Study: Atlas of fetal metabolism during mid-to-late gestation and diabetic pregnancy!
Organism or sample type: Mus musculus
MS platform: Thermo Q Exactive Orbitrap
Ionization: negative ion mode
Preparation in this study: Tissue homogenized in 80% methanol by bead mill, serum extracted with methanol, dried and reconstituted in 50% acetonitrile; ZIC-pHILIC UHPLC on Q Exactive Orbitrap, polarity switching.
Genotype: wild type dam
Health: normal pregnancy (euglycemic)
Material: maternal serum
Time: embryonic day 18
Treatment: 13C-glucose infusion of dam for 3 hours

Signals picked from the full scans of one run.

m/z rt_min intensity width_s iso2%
182.945 0.26 3.5e4 37 -
183.026 0.49 8.3e4 38 -
167.052 0.55 2.1e4 20 -
166.064 0.61 1.3e4 31 -
182.926 0.66 2.2e4 54 -
182.996 0.72 3.5e4 61 -
184.935 0.78 2.4e4 24 -
167.052 0.78 2.2e4 31 -
94.991 0.78 1.5e4 51 -
182.987 1.01 1.1e5 31 -
134.971 1.06 1.9e4 65 -
182.955 1.12 9.7e4 68 -
172.956 1.18 1.7e5 68 -
182.956 1.18 8.5e4 31 -
182.997 1.18 4.1e4 20 -
173.956 1.18 1.8e4 65 -
184.926 1.18 1.3e4 27 -
166.111 1.23 2.5e4 17 -
184.994 1.23 1.3e4 38 -
182.981 1.29 3.9e4 23 -
185.028 1.29 3.1e4 17 -
166.064 1.29 1.3e4 24 -
182.897 1.34 1.6e5 78 -
184.893 1.39 5.2e4 26 -
762.505 1.44 3.1e5 28 -
96.285 1.44 2.5e5 22 -
681.293 1.44 2.3e5 11 -
77.478 1.49 3.4e5 17 -
637.304 1.49 3.3e5 25 -
367.356 1.49 3.3e5 22 -
121.321 1.49 3.0e5 22 -
816.536 1.49 3.0e5 25 -
564.342 1.49 2.7e5 17 -
469.247 1.49 2.6e5 22 -
311.141 1.49 2.0e5 22 -
339.325 1.49 1.9e5 28 -
96.397 1.49 1.4e5 22 -
429.371 1.49 1.3e5 17 -
186.112 1.53 3.2e5 34 -
840.536 1.53 3.0e5 34 -
335.151 1.53 2.7e5 31 -
91.242 1.53 2.4e5 28 -
583.359 1.53 1.9e5 22 -
183.028 1.53 1.7e5 42 -
485.422 1.53 1.6e5 17 -
70.816 1.53 1.6e5 20 -
182.987 1.53 1.4e5 73 -
353.341 1.53 1.3e5 14 -
93.618 1.53 1.2e5 17 -
136.821 1.53 1.1e5 11 -
275.200 1.58 3.8e5 19 -
536.502 1.58 3.6e5 14 -
281.295 1.58 3.6e5 16 -
295.226 1.58 3.6e5 20 -
239.059 1.58 3.3e5 28 -
892.567 1.58 2.6e5 28 -
248.079 1.58 2.1e5 25 -
485.572 1.58 2.1e5 25 -
326.145 1.58 2.0e5 22 -
270.207 1.58 1.9e5 25 -
90.952 1.58 1.7e5 34 -
341.268 1.58 1.4e5 14 -
249.149 1.58 1.4e5 31 -
700.297 1.58 1.1e5 22 -
414.211 1.62 3.8e5 17 -
255.262 1.62 3.6e5 11 -
293.011 1.62 3.6e5 23 -
227.153 1.62 3.5e5 17 -
309.278 1.62 3.4e5 25 -
209.117 1.62 3.2e5 14 -
429.153 1.62 3.2e5 23 -
223.169 1.62 3.1e5 14 -
281.123 1.62 3.0e5 19 -
293.175 1.62 2.6e5 37 -
204.101 1.62 2.3e5 25 -
233.154 1.62 2.3e5 20 -
503.226 1.62 2.2e5 23 -
283.393 1.62 1.9e5 22 -
135.040 1.62 1.8e5 25 -
334.310 1.62 1.6e5 25 -
473.280 1.62 1.6e5 25 -
638.307 1.62 1.6e5 25 -
70.317 1.62 1.5e5 28 -
485.212 1.62 1.5e5 14 -
279.286 1.67 3.7e5 25 -
283.215 1.67 3.7e5 14 -
280.332 1.67 3.5e5 28 -
283.318 1.67 3.4e5 28 -
213.148 1.67 3.4e5 23 -
281.302 1.67 3.3e5 28 -
183.137 1.67 3.2e5 17 -
341.279 1.67 2.9e5 28 -
243.195 1.67 2.4e5 17 -
463.163 1.67 2.2e5 23 -
240.159 1.67 1.8e5 17 -
226.143 1.67 1.8e5 28 -
307.275 1.67 1.7e5 25 -
308.222 1.72 3.8e5 23 -
218.096 1.72 3.6e5 14 -
169.122 1.72 3.6e5 17 -
